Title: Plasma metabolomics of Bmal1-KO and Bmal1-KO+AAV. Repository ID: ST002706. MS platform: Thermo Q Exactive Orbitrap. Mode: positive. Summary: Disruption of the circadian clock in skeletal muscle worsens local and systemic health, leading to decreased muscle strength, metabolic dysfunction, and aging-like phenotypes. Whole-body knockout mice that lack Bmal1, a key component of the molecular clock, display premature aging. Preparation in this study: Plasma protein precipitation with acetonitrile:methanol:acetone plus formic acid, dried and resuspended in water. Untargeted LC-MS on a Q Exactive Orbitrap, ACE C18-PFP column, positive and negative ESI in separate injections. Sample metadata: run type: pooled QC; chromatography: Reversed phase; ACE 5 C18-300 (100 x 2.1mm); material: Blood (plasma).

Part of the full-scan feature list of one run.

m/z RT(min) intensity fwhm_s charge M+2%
118.086 2.04 6.3e6 13 - -
238.091 2.04 5.0e6 4 1 2
212.007 2.04 4.5e6 5 2 -
409.018 2.04 1.8e6 5 1 -
215.015 2.04 1.1e8 4 1 -
129.018 2.04 9.8e7 4 - -
147.028 2.04 3.6e7 4 - -
175.023 2.04 3.3e7 4 1 -
210.060 2.04 2.5e7 4 - -
139.002 2.04 2.4e7 4 1 1
193.034 2.04 1.2e7 4 - -
230.989 2.04 3.3e6 5 1 -
437.971 2.04 2.4e6 4 - -
438.978 2.04 1.6e6 5 - -
308.522 2.04 1.2e6 4 2 -
408.047 2.04 9.2e5 4 - -
131.022 2.04 8.1e5 4 1 -
440.980 2.04 4.3e5 4 - -
393.981 2.04 4.1e5 4 1 -
253.065 2.04 4.0e5 4 - -
111.008 2.04 7.9e6 4 1 -
423.007 2.04 4.3e5 5 - -
157.013 2.05 2.2e7 4 1 1
407.043 2.05 7.0e6 4 - -
308.020 2.05 6.1e6 4 - -
130.021 2.05 5.5e6 4 - -
148.032 2.05 2.1e6 4 1 -
217.020 2.05 1.7e6 4 1 -
87.008 2.05 6.1e5 4 - -
177.027 2.05 5.0e5 4 - -
211.064 2.05 1.7e6 4 - -
194.037 2.05 8.0e5 4 - -
204.019 2.07 6.7e5 6 - -
145.512 2.09 1.2e6 9 - -
291.950 2.09 4.2e5 10 1 -
154.518 2.09 1.0e6 8 - -
116.053 2.24 1.0e6 4 - -
182.985 2.26 4.6e5 19 - -
159.969 2.26 1.1e6 17 - -
88.024 2.31 1.0e6 16 - -
79.018 2.31 9.3e5 18 - -
99.531 2.31 6.1e5 17 - -
148.977 2.34 5.4e5 16 - -
125.986 2.34 5.3e5 18 - -
90.526 2.35 7.7e5 18 - -
158.961 2.35 1.4e6 17 - -
128.019 2.35 8.6e5 18 - -
132.102 2.36 1.8e7 4 1 -
130.966 2.36 4.8e5 18 - -
86.097 2.37 2.6e6 3 1 -
216.985 2.39 5.0e5 11 - -
142.522 2.42 1.2e6 5 - -
135.030 2.42 3.8e5 4 - -
123.047 2.43 2.4e6 4 - -
134.032 2.43 1.5e6 4 - -
301.005 2.43 5.5e5 5 - -
105.037 2.43 4.3e8 4 1 5
145.029 2.43 8.7e7 5 1 4
106.036 2.43 3.8e6 4 - -
297.998 2.43 3.7e6 5 - -
299.006 2.43 2.3e6 5 - -
143.018 2.43 1.4e6 5 - -
161.024 2.43 8.3e5 4 - -
139.042 2.43 5.9e5 5 - -
227.076 2.43 5.7e5 3 - -
161.003 2.43 3.6e5 5 - -
87.027 2.44 1.9e7 4 1 5
269.044 2.44 1.7e6 5 1 12
77.006 2.44 1.1e6 4 - -
85.011 2.44 1.0e6 4 - -
289.003 2.44 5.4e5 5 1 18
152.005 2.44 5.0e5 5 - -
302.004 2.44 3.7e5 5 - -
142.021 2.44 1.3e7 5 - -
151.007 2.44 1.0e6 5 2 -
140.074 2.44 8.1e5 5 - -
160.994 2.44 5.9e5 6 - -
329.039 2.44 8.6e5 6 1 11
203.040 2.44 4.7e5 4 - -
140.068 2.45 1.8e6 18 - -
191.022 2.45 1.5e6 8 1 15
84.081 2.45 7.1e5 72 - -
150.007 2.45 5.1e5 6 - -
119.016 2.46 6.6e5 6 - -
103.022 2.46 4.8e5 8 - -
105.066 2.47 5.7e5 2 - -
110.519 2.48 1.2e6 6 - -
193.010 2.48 4.5e5 9 - -
206.999 2.48 5.6e5 11 - -
222.971 2.49 7.2e5 6 1 23
110.009 2.64 3.8e5 201 - -
142.164 2.65 4.8e7 4 1 1
96.159 2.65 4.3e6 4 1 -
87.044 2.65 4.8e5 259 - -
257.146 2.65 3.6e5 8 - -
141.158 2.65 5.7e6 4 - -
95.153 2.66 5.7e5 4 - -
140.152 2.66 4.4e5 4 - -
132.102 2.69 1.7e7 4 1 -
86.097 2.69 2.0e6 4 1 -
137.119 2.69 1.6e6 4 - -
138.122 2.69 3.7e7 4 1 -
91.113 2.69 5.3e6 4 1 -
79.018 2.78 1.1e6 240 - -
182.985 2.88 5.2e5 251 - -
105.037 3.32 1.4e6 29 - -
159.969 3.45 1.2e6 203 1 -
176.971 3.45 4.5e5 258 - -
88.024 3.50 1.2e6 218 - -
188.101 3.59 2.0e7 4 1 -
171.074 3.59 3.1e6 4 1 -
142.095 3.59 1.8e6 5 1 -
158.961 3.59 1.7e6 271 - -
128.951 3.59 3.8e5 218 - -
182.081 3.59 8.9e6 5 1 1
141.958 3.59 1.7e6 205 - -
165.054 3.59 1.4e6 5 1 -
156.042 3.59 8.6e5 218 - -
210.083 3.59 5.4e5 4 1 -
136.075 3.60 7.1e5 5 1 -
123.044 3.60 5.2e5 197 1 -
148.977 3.63 6.0e5 270 - -
128.019 3.64 8.9e5 204 - -
144.065 4.10 2.1e6 5 1 1
224.127 6.00 4.5e5 7 1 -
120.024 6.01 4.5e5 85 - -
367.140 6.18 3.7e5 3 1 5
83.061 6.32 6.0e5 29 - -
130.008 6.33 3.7e5 270 - -
126.101 6.34 1.5e7 3 1 -
171.103 6.34 2.5e6 3 - -
125.097 6.34 6.0e5 3 - -
172.106 6.35 6.4e7 3 1 -
166.086 6.35 2.7e7 3 1 1
120.081 6.35 6.8e6 3 1 -
155.079 6.35 7.3e5 3 1 -
194.088 6.35 5.2e5 2 - -
109.074 6.35 4.6e5 3 - -
130.966 6.35 6.6e5 270 - -
158.002 6.36 6.0e5 78 1 -
82.538 6.36 9.2e5 363 - -
171.993 6.40 4.5e5 65 - -
102.034 6.50 1.3e6 1 - -
230.081 6.50 7.3e5 2 1 4
208.100 6.50 6.2e5 2 1 -
189.055 6.55 3.7e6 3 1 5
149.063 6.55 1.2e6 2 1 6
212.131 6.55 4.1e5 2 1 5
98.512 6.63 8.8e5 189 - -
140.107 6.63 5.4e5 7 - -
194.117 6.66 9.3e5 16 - -
217.105 6.71 1.1e6 3 1 -
195.122 6.71 8.7e5 3 1 -
240.180 6.71 7.3e5 3 1 -
230.081 6.75 3.8e5 2 1 4
137.009 6.77 8.0e5 3 1 10
115.075 6.82 6.8e5 4 1 -
135.101 6.93 8.5e5 3 1 -
157.083 6.93 7.5e5 3 1 -
124.517 7.02 1.6e6 4 1 3
234.994 7.02 1.0e6 3 1 5
173.024 7.02 1.2e6 3 1 5
353.988 7.02 3.7e5 3 1 9
116.528 7.03 3.8e5 3 - -
105.037 7.03 7.0e7 3 1 5
87.027 7.03 3.1e6 3 1 5
133.032 7.03 8.7e5 3 1 -
106.036 7.03 5.8e5 3 - -
216.985 7.03 5.7e5 3 1 4
136.025 7.03 5.6e5 4 - -
73.029 7.03 4.9e5 3 1 -
249.958 7.03 4.8e5 4 - -
178.122 7.12 4.6e5 6 1 -
122.547 7.13 4.4e5 1 - -
122.547 7.17 3.9e5 1 - -
99.513 7.19 5.7e5 91 - -
148.977 7.19 3.6e5 45 - -
114.091 7.20 5.7e5 93 1 -
239.148 7.20 5.5e5 3 1 -
284.206 7.20 3.8e5 3 1 -
122.547 7.39 4.6e5 1 - -
122.547 7.43 5.1e5 1 - -
105.037 7.43 3.1e6 3 1 5
319.045 7.43 1.4e6 2 1 4
314.089 7.43 1.4e6 2 1 4
192.138 7.50 4.9e5 4 1 -
300.201 7.50 4.1e5 3 1 -
105.037 7.52 5.8e6 3 1 5
314.089 7.52 4.6e6 2 1 4
319.045 7.52 4.0e6 2 1 4
279.052 7.52 6.1e5 2 1 3
177.014 7.52 5.2e5 3 2 -
188.522 7.52 5.0e5 2 2 -
205.032 7.57 1.2e6 3 1 9
122.547 7.69 5.2e5 1 - -
344.227 7.72 5.1e5 2 1 3
156.042 7.77 7.5e5 15 1 7
143.039 7.79 4.5e5 142 - -
90.526 7.79 1.8e6 114 - -
147.066 7.80 3.7e6 2 - -
117.056 7.80 6.6e5 2 - -
173.079 7.80 4.5e5 2 - -
208.115 7.80 4.2e8 2 1 1
191.089 7.80 1.8e8 2 1 1
207.110 7.80 7.0e6 2 - -
415.223 7.80 5.5e6 2 1 6
190.083 7.80 3.1e6 2 - -
119.071 7.80 2.4e6 2 1 -
134.093 7.80 1.9e6 2 - -
146.091 7.80 7.0e5 2 - -
75.030 7.80 5.8e5 2 - -
205.097 7.81 2.1e7 2 1 -
230.097 7.81 1.5e7 3 1 1
188.070 7.81 1.0e7 2 1 -
118.086 7.81 4.7e6 60 1 -
162.110 7.81 4.4e6 2 1 -
246.071 7.81 3.2e6 3 1 -
147.099 7.81 1.6e6 2 1 -
163.094 7.81 9.6e5 2 - -
252.079 7.81 6.7e5 2 - -
412.205 7.81 5.5e5 2 1 -
437.205 7.81 4.9e5 3 1 -
132.077 7.81 2.6e6 3 1 -
224.110 7.81 4.5e5 2 - -
227.078 7.81 7.7e5 2 1 -
125.986 7.82 7.6e5 69 - -
81.521 7.82 3.7e5 3 - -
140.068 7.83 1.7e6 4 1 -
122.547 7.88 3.6e5 1 - -
130.159 7.99 8.6e5 3 1 -
249.058 8.04 1.2e6 3 1 8
198.106 8.08 4.5e7 2 1 1
156.042 8.08 7.6e5 53 - -
149.023 8.27 3.9e5 12 - -
122.547 8.29 5.5e5 1 - -
220.115 8.29 4.0e5 2 1 -
217.097 8.29 3.7e5 2 1 -
122.547 8.31 4.0e5 1 - -
99.531 8.36 1.3e6 304 - -
122.547 8.41 7.5e5 1 - -
231.112 8.42 7.1e5 2 1 -
137.132 8.56 1.0e6 5 1 -
342.084 8.62 5.0e5 3 1 4
109.101 8.66 5.9e5 3 1 -
127.112 8.66 3.9e5 9 1 -
178.034 8.71 1.6e6 3 1 1
149.521 8.71 4.9e5 3 - -
138.013 8.71 4.0e5 3 - -
134.045 8.72 1.7e7 3 1 1
256.078 8.72 1.9e6 2 1 2
116.034 8.72 1.5e6 3 1 -
88.040 8.72 1.2e6 2 1 -
132.029 8.72 1.0e6 3 1 -
160.024 8.72 6.5e5 2 1 -
88.076 8.73 5.9e5 359 - -
185.114 8.98 9.6e5 4 1 -
163.132 8.99 2.0e6 4 1 1
253.144 9.37 4.2e5 3 1 -
171.101 9.42 4.2e5 3 1 -
171.149 9.54 1.1e6 4 1 -
218.211 9.70 6.2e5 3 1 -
141.091 9.73 6.7e5 7 - -
111.081 9.94 3.6e5 6 1 -
155.106 10.22 5.4e5 5 1 -
187.132 10.22 3.6e5 3 1 -
157.122 10.23 4.6e5 5 1 -
81.521 10.24 3.7e5 5 - -
81.521 10.34 3.9e5 4 - -
171.138 10.41 7.6e5 4 1 -
81.521 10.44 3.6e5 3 - -
81.521 10.49 3.6e5 3 - -
299.109 10.67 7.1e5 3 1 2
277.127 10.67 5.0e5 3 1 2
81.521 10.67 3.9e5 1 - -
155.106 10.69 6.4e5 5 1 -
244.190 10.71 6.6e5 3 1 -
226.179 10.71 5.0e5 3 1 -
81.521 10.77 3.7e5 3 - -
102.034 10.83 4.5e6 73 - -
90.526 10.83 2.2e6 293 - -
111.020 10.83 1.7e6 2 - -
94.045 10.83 1.5e6 293 1 -
112.018 10.83 6.7e5 2 - -
167.012 10.83 5.6e5 280 1 -
81.521 10.83 5.2e5 4 - -
102.536 10.83 3.9e5 84 - -
158.961 10.86 8.2e5 4 1 -
171.992 10.86 8.1e5 4 1 -
199.987 10.86 5.5e5 4 1 -
122.547 10.89 5.4e5 26 - -
201.148 10.92 4.0e5 3 1 -
81.521 10.93 3.8e5 2 - -
81.521 10.96 4.1e5 2 - -
246.242 10.97 3.3e6 3 1 1
81.521 10.98 4.1e5 2 - -
81.521 11.02 3.8e5 1 - -
81.521 11.06 4.1e5 2 - -
130.086 11.07 1.4e7 3 1 -
132.102 11.07 6.4e6 3 1 -
112.076 11.07 6.1e5 3 1 -
176.091 11.07 2.0e6 3 1 1
86.097 11.07 4.8e5 3 1 -
254.135 11.07 4.3e5 2 1 -
158.081 11.07 4.2e5 3 1 -
81.521 11.08 3.6e5 1 - -
81.521 11.09 4.2e5 1 - -
331.247 11.12 3.9e5 3 1 -
231.158 11.16 4.5e5 3 1 -
331.247 11.24 5.8e5 3 1 3
185.153 11.26 8.1e5 3 1 -
192.138 11.27 5.3e5 3 1 -
181.085 11.30 4.9e5 4 1 -
81.521 11.30 4.2e5 4 - -
163.111 11.32 9.5e5 3 1 -
81.521 11.35 4.0e5 2 - -
81.521 11.37 3.9e5 2 - -
228.195 11.49 6.8e5 13 - -
158.154 11.51 5.6e6 3 1 -
228.232 11.51 5.7e5 3 1 -
250.177 11.51 4.9e5 15 - -
215.164 11.55 3.8e5 3 1 -
81.521 11.60 4.0e5 5 - -
279.092 11.61 7.6e5 3 1 2
245.174 11.66 4.4e5 3 1 -
185.153 11.68 5.1e5 6 1 -
137.132 11.79 8.5e5 4 1 -
331.247 11.81 5.3e5 4 1 3
81.521 11.92 3.6e5 6 - -
199.169 12.02 7.4e5 4 1 -
367.331 12.10 5.7e5 4 1 -
111.039 12.12 8.7e5 311 - -
274.273 12.12 1.7e7 3 1 2
296.255 12.12 6.5e5 3 1 -
259.190 12.14 3.9e5 3 1 -
169.158 12.15 8.0e5 3 1 -
230.247 12.17 1.3e6 3 1 -
290.268 12.25 5.9e5 3 1 -
185.153 12.28 5.4e5 6 - -
311.184 12.32 5.8e5 3 1 -
171.137 12.35 1.6e6 4 1 -
153.127 12.35 1.1e6 4 1 -
327.007 12.51 6.2e5 3 1 96
177.054 12.57 7.8e5 3 1 -
223.096 12.57 3.8e5 3 1 -
354.284 12.58 4.7e5 3 1 -
213.184 12.69 4.8e5 4 1 -
235.132 12.75 9.4e5 3 1 -
179.106 12.77 8.6e5 3 1 -
295.189 12.90 1.7e6 3 1 2
213.184 12.92 4.5e5 5 1 -
197.153 12.92 6.0e5 4 1 -
183.174 12.98 3.9e5 4 1 -
227.200 13.00 3.6e5 3 1 -
227.127 13.02 9.5e5 3 1 -
249.109 13.02 4.9e5 3 1 -
185.153 13.11 8.4e5 6 1 -
167.143 13.11 4.1e5 4 1 -
250.118 13.16 2.4e6 3 1 1
259.190 13.17 4.4e5 3 1 -
269.258 13.31 4.6e5 5 1 3
302.304 13.33 2.3e6 3 1 2
183.080 13.33 1.5e6 3 1 -
199.169 13.37 1.2e6 4 1 1
259.190 13.41 4.6e5 3 1 -
129.055 13.41 3.7e5 3 1 -
267.171 13.42 4.7e5 3 1 -
269.258 13.44 5.1e5 5 1 3
195.101 13.54 1.1e7 3 1 1
167.070 13.54 1.5e6 3 1 -
149.023 13.67 4.6e5 4 1 -
199.169 13.72 1.5e6 5 1 -
181.158 13.72 5.4e5 4 1 -
399.249 13.73 1.5e6 3 1 3
279.101 13.90 4.6e5 3 1 -
204.138 13.97 9.9e5 3 1 -
221.153 14.04 5.8e6 3 1 1
165.091 14.04 2.2e6 3 1 -
243.135 14.04 2.1e6 3 1 2
238.179 14.04 1.8e6 3 1 2
151.075 14.04 6.5e5 3 1 -
556.440 14.15 6.5e5 4 1 7
512.414 14.21 9.4e5 4 1 5
468.388 14.28 9.6e5 4 1 5
294.205 14.31 1.2e6 3 1 2
221.117 14.31 4.9e5 3 1 -
235.168 14.33 1.6e6 3 1 1
424.362 14.35 1.0e6 4 1 4
213.184 14.35 4.9e5 7 - -
380.336 14.42 8.5e5 4 1 3
219.174 14.42 8.2e5 4 1 -
336.309 14.50 4.4e5 4 1 -
151.096 14.50 4.2e5 8 1 -
227.200 14.58 5.2e5 5 1 -
89.507 14.60 4.0e5 13 - -
89.507 14.68 4.5e5 4 - -
570.456 14.68 4.0e5 5 1 7
89.507 14.70 4.9e5 2 - -
343.153 14.71 4.2e5 6 1 -
163.075 14.72 7.8e5 7 1 -
526.430 14.73 8.4e5 5 1 -
